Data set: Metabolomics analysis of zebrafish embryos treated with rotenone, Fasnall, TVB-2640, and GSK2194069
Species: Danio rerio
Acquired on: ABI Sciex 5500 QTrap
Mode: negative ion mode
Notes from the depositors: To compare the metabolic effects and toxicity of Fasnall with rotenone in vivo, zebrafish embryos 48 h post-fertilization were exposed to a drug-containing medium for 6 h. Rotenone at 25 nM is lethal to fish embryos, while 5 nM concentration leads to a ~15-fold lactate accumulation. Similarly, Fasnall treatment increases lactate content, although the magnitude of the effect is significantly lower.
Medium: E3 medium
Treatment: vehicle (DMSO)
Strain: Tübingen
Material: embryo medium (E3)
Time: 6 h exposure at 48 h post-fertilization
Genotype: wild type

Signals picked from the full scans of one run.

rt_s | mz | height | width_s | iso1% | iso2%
45 | 227.202 | 1.4e3 | 6 | - | -
46 | 253.217 | 3.6e2 | 6 | - | -
48 | 269.249 | 7.3e2 | 5 | - | -
78 | 255.230 | 1.8e4 | 18 | - | -
78 | 269.249 | 2.7e3 | 14 | - | -
81 | 227.202 | 2.9e3 | 17 | - | -
83 | 253.217 | 5.0e3 | 13 | - | -
89 | 143.108 | 4.4e4 | 13 | - | -
135 | 227.202 | 2.3e3 | 23 | - | -
149 | 88.052 | 1.3e4 | 19 | - | -
158 | 73.030 | 4.7e4 | 15 | - | -
183 | 87.009 | 5.8e4 | 14 | - | -
183 | 71.014 | 7.1e2 | 14 | - | -
187 | 59.015 | 6.9e4 | 76 | - | -
195 | 44.998 | 1.5e6 | 121 | - | -
201 | 59.014 | 5.6e5 | 76 | - | -
237 | 62.033 | 1.8e6 | 76 | - | -
292 | 120.012 | 1.9e4 | 6 | - | -
334 | 120.012 | 1.9e4 | 6 | - | -
350 | 120.012 | 7.3e4 | 6 | - | -
377 | 128.035 | 2.5e2 | 7 | - | -
385 | 102.056 | 2.3e3 | 16 | - | -
385 | 88.040 | 1.6e3 | 10 | - | -
408 | 88.040 | 8.8e2 | 20 | - | -
427 | 99.009 | 1.9e3 | 28 | - | -
430 | 71.014 | 2.2e3 | 11 | - | -
432 | 71.014 | 2.4e3 | 22 | - | -
432 | 88.040 | 1.1e3 | 16 | - | -
434 | 120.012 | 6.8e4 | 5 | - | -
439 | 87.009 | 1.6e3 | 32 | - | -
459 | 115.004 | 1.1e4 | 87 | - | -
467 | 73.033 | 6.2e3 | 144 | - | -
479 | 173.009 | 1.9e3 | 26 | - | -
505 | 111.009 | 1.9e4 | 166 | - | -
507 | 71.014 | 2.8e3 | 6 | - | -
597 | 173.009 | 5.3e3 | 138 | - | -
